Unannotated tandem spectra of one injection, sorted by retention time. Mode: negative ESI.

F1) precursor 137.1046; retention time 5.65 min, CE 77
MZ	Abundance
136.8628	13
137.0688	6
137.0770	7
137.0830	8
137.1048	999
137.1275	6
137.1321	8
137.1492	6

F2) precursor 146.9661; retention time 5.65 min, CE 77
MZ	Abundance
45.9935	47
61.9885	999

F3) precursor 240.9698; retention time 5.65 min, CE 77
MZ	Abundance
50.1643	79
59.0139	999
64.3799	82
86.8594	84
203.5820	75

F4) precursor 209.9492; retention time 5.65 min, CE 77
MZ	Abundance
61.9885	999
98.0682	71
158.1251	72
209.9492	147

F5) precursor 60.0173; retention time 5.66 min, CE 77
MZ	Abundance
59.0140	6
60.0173	999

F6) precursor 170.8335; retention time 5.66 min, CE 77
MZ	Abundance
55.1331	69
158.0160	82
170.8336	999

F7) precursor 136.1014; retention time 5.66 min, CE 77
MZ	Abundance
44.9614	22
65.9770	21
89.8952	26
136.1007	999

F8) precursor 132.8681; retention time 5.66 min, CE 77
MZ	Abundance
56.4756	24
62.8206	23
81.6081	22
132.8681	999

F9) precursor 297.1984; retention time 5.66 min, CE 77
MZ	Abundance
75.0240	53
88.0436	54
90.9242	60
137.1047	999

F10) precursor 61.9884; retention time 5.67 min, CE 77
MZ	Abundance
45.9935	64
61.9885	999

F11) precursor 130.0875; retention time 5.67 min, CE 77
MZ	Abundance
59.0763	6
130.0876	999

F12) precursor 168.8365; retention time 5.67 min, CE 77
MZ	Abundance
142.1605	93
168.8365	999

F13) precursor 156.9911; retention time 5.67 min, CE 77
MZ	Abundance
59.0139	999
90.3292	69
97.9642	78
137.7456	72

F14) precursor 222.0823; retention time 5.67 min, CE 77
MZ	Abundance
61.9885	999
64.4948	62
123.9025	189
158.4762	55

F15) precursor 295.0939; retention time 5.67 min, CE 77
MZ	Abundance
50.4025	94
60.8080	102
64.6927	98
65.2833	94
81.7666	111
102.5939	106
137.1048	999
295.0946	153

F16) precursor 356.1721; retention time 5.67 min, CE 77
MZ	Abundance
61.9883	999
75.9729	686
139.0378	651
322.7822	739

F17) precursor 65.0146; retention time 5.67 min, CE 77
MZ	Abundance
55.9340	61
65.0147	999

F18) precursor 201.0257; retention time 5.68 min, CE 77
MZ	Abundance
59.0139	999
157.0354	72
201.0260	95

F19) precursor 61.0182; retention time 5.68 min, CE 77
MZ	Abundance
61.0182	999

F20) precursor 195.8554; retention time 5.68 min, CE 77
MZ	Abundance
45.9936	51
61.9885	999
119.8432	34
122.0317	35

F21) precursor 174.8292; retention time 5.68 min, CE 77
MZ	Abundance
54.9010	150
57.8645	167
66.8542	171
71.7678	150
105.6112	157
174.8290	999

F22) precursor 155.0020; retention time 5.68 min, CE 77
MZ	Abundance
41.9987	149
44.9524	85
74.9442	80
83.0268	88
83.8973	83
111.0202	999
140.9342	81

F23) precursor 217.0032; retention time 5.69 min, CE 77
MZ	Abundance
59.0139	999
174.9927	331
217.0038	89

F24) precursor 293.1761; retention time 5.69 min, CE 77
MZ	Abundance
71.0143	65
192.1160	80
220.1472	512
221.1287	81
221.1549	999
236.1061	618
293.1784	45

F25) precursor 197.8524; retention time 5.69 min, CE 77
MZ	Abundance
45.9934	55
61.9885	999
197.8524	32

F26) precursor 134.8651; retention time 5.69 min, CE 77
MZ	Abundance
46.3727	21
62.3126	24
70.5836	21
89.1561	22
113.5376	23
134.8657	999

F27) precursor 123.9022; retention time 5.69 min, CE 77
MZ	Abundance
45.4586	77
47.5853	87
123.9023	999

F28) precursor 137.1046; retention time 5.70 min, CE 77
MZ	Abundance
136.8632	10
137.0687	5
137.0777	9
137.0821	7
137.1047	999
137.1264	8
137.1494	6

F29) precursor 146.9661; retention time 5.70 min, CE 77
MZ	Abundance
45.9936	42
61.9885	999

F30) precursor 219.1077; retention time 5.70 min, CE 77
MZ	Abundance
59.0138	55
137.1047	999

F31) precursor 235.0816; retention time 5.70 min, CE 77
MZ	Abundance
59.0139	675
61.8182	102
62.4797	95
137.1048	999
155.2450	93
212.0142	82
214.3405	110

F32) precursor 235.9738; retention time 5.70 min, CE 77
MZ	Abundance
51.6073	65
59.0140	999
150.5996	71
192.1140	88

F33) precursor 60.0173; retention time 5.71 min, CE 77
MZ	Abundance
60.0173	999

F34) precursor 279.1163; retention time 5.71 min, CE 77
MZ	Abundance
58.8996	49
59.0139	134
107.0524	46
137.1047	999
237.1062	98
279.1169	157

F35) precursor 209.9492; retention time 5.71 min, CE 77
MZ	Abundance
61.9885	999
95.1193	106
110.9522	88
209.9491	174

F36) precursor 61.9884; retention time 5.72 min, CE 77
MZ	Abundance
45.9935	67
61.9885	999

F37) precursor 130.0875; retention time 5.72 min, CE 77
MZ	Abundance
44.9981	8
130.0875	999

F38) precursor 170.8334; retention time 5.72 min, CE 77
MZ	Abundance
41.1833	60
56.5898	65
75.7160	76
156.1150	71
156.5259	55
159.7482	60
170.8335	999

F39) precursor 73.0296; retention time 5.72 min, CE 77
MZ	Abundance
71.8811	47
73.0296	999

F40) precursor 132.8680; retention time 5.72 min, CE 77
MZ	Abundance
45.5659	19
61.5380	21
76.1164	20
132.8680	999

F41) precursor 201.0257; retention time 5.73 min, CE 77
MZ	Abundance
59.0139	999
157.0361	67
201.0260	88

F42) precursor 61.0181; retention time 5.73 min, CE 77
MZ	Abundance
45.0751	5
61.0182	999

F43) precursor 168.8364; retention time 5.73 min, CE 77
MZ	Abundance
49.6508	51
50.1278	60
57.8839	56
168.8365	999

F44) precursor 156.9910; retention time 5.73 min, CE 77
MZ	Abundance
46.4930	77
46.8776	69
51.0664	75
59.0139	999
61.5989	74

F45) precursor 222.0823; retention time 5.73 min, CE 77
MZ	Abundance
60.0879	53
61.9884	999
123.9023	254
150.9887	54

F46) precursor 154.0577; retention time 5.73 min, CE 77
MZ	Abundance
44.5132	69
47.9995	999
48.6707	68
50.8968	75
94.4913	66
113.5721	70
117.2290	70
122.8794	77
144.6970	69

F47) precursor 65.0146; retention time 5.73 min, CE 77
MZ	Abundance
42.0132	48
65.0146	999

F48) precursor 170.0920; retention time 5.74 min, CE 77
MZ	Abundance
72.0093	342
97.0757	93
109.0756	162
153.0653	999
170.0920	694

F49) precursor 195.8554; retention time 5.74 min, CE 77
MZ	Abundance
45.9936	50
48.4607	32
61.9884	999
88.9514	32
124.4236	37
131.2574	34

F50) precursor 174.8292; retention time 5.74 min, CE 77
MZ	Abundance
78.8985	217
134.0885	212
159.8136	217
174.8290	999

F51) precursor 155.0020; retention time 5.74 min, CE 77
MZ	Abundance
47.9272	205
56.9129	204
66.0118	176
111.0202	999

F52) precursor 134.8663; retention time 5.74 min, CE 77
MZ	Abundance
43.4571	20
46.1428	20
50.3184	19
134.8655	999

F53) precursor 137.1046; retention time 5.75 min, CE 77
MZ	Abundance
46.0016	5
88.0799	6
137.1047	999

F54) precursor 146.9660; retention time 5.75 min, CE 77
MZ	Abundance
45.9935	41
61.9885	999

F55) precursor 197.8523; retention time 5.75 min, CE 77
MZ	Abundance
61.9884	999

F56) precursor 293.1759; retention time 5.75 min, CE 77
MZ	Abundance
71.0141	50
162.9036	39
192.1159	49
220.1470	456
221.1548	999
236.1052	509
236.1300	54
293.1789	45

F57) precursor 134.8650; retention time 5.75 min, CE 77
MZ	Abundance
53.4237	27
56.6794	22
69.4971	25
134.8656	999

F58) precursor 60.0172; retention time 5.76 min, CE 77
MZ	Abundance
60.0173	999

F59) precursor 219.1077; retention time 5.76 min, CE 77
MZ	Abundance
59.0140	88
66.9447	45
103.0556	37
137.1047	999

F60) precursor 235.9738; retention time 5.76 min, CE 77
MZ	Abundance
54.1146	77
57.4702	66
59.0139	999
66.3185	74
94.4124	72
184.4294	71
198.6994	70

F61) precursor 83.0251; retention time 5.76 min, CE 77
MZ	Abundance
41.0146	456
83.0252	999

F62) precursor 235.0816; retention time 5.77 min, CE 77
MZ	Abundance
59.0139	999
64.0803	118
137.1046	820
154.1075	114

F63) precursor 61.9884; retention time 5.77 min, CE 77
MZ	Abundance
45.9935	64
61.9884	999

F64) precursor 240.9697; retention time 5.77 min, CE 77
MZ	Abundance
57.2479	73
59.0139	999
64.8250	80
77.7998	86
88.6172	70
131.6642	84
162.9254	80

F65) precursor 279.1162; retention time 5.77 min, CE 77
MZ	Abundance
59.0140	151
95.8838	92
95.8935	89
137.1047	999
279.1171	103

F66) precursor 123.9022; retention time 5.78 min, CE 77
MZ	Abundance
72.8513	68
77.7005	64
94.5312	68
94.7269	64
123.9023	999

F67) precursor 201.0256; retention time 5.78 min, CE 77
MZ	Abundance
59.0139	999
157.0360	62
201.0256	92

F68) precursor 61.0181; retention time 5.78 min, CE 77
MZ	Abundance
61.0181	999

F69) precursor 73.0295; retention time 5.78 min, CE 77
MZ	Abundance
68.6307	35
73.0296	999

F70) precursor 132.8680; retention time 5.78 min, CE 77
MZ	Abundance
42.1793	22
65.8363	21
76.8120	20
132.8680	999

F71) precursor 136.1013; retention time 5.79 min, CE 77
MZ	Abundance
66.1191	60
91.0279	67
101.1271	60
136.1006	999

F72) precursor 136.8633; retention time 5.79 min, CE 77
MZ	Abundance
136.8632	44
137.0773	9
137.0823	5
137.1047	999
137.1485	5

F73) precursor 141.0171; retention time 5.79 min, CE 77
MZ	Abundance
59.0139	999

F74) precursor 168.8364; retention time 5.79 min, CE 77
MZ	Abundance
44.3132	242
46.5004	250
63.2418	249
66.2643	266
70.3519	266
128.1338	275
134.1426	266
168.8363	999

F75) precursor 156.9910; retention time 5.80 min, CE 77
MZ	Abundance
59.0139	999
106.0650	60
121.8321	66

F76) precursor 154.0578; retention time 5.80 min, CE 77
MZ	Abundance
47.9995	999
53.2309	76
56.4015	67
72.1922	58
82.1421	64
128.3980	73
151.4623	60

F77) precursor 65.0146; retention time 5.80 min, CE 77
MZ	Abundance
65.0146	999

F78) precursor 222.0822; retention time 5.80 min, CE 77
MZ	Abundance
61.9885	999
65.7505	104
89.3672	115
123.9022	408
215.0408	118

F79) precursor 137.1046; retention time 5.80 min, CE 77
MZ	Abundance
46.0016	5
137.1047	999

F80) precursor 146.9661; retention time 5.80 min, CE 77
MZ	Abundance
45.9935	30
61.9885	999

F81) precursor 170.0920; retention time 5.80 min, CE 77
MZ	Abundance
72.0095	483
109.0758	265
153.0652	999
170.0921	599

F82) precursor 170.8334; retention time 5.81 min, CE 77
MZ	Abundance
40.8883	233
43.3475	257
54.7732	254
57.4904	261
95.6105	221
98.9306	232
170.8334	999

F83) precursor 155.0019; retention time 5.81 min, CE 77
MZ	Abundance
100.0619	827
109.0665	819
111.0204	999

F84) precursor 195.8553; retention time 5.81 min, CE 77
MZ	Abundance
46.1888	221
61.9885	999
72.9440	243
84.1644	228
129.4580	233

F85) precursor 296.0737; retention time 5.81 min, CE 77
MZ	Abundance
53.2811	161
61.9885	999
71.5317	170
82.6929	165
107.5646	173

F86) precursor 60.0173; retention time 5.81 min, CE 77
MZ	Abundance
60.0173	999

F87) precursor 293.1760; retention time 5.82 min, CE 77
MZ	Abundance
71.0141	53
89.8966	37
192.1152	61
193.1612	59
194.1714	44
220.1472	502
221.1550	999
236.1059	576

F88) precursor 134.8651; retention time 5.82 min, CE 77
MZ	Abundance
42.3681	20
42.5308	20
95.3770	22
114.5471	19
134.8657	999

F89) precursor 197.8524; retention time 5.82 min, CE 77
MZ	Abundance
61.4547	297
61.9885	999
71.8892	326
90.8377	371

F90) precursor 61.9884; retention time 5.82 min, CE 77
MZ	Abundance
45.9935	72
61.9885	999

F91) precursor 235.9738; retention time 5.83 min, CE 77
MZ	Abundance
59.0139	999
75.1889	71
84.8601	59
108.6353	63
183.3056	73
188.2120	62
192.1156	82

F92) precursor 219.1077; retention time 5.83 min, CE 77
MZ	Abundance
52.7538	106
59.0139	152
88.1667	86
115.8026	76
132.2855	99
134.5635	94
137.1049	999

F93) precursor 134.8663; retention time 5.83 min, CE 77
MZ	Abundance
44.1370	23
45.7700	23
57.2949	25
73.7392	22
110.1583	20
134.8656	999

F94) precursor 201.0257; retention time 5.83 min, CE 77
MZ	Abundance
59.0139	999
157.0358	68
201.0258	83

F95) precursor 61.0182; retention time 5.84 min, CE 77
MZ	Abundance
54.0142	6
61.0182	999

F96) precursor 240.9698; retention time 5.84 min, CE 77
MZ	Abundance
59.0140	999
78.4817	85
87.8993	82
94.6270	89
159.6730	82

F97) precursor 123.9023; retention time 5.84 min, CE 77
MZ	Abundance
41.4156	61
42.5583	74
51.4200	62
53.1975	60
83.3395	68
123.9023	999

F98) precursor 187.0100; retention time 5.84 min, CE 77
MZ	Abundance
58.9988	385
59.0140	999
125.9519	438
159.0152	975

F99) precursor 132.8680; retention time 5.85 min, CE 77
MZ	Abundance
41.4838	21
41.8975	23
49.2691	21
132.8681	999

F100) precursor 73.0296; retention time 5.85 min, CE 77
MZ	Abundance
62.4083	48
73.0297	999

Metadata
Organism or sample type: Escherichia coli
Instrument: Thermo Orbitrap Exploris 240
Preparation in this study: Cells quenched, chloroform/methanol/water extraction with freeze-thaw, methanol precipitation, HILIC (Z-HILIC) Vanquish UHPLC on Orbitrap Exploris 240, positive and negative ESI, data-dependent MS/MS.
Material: bacterial cell pellet
Strain: clinical isolate
Time: 0 h
Dose: 4x MIC
Dataset: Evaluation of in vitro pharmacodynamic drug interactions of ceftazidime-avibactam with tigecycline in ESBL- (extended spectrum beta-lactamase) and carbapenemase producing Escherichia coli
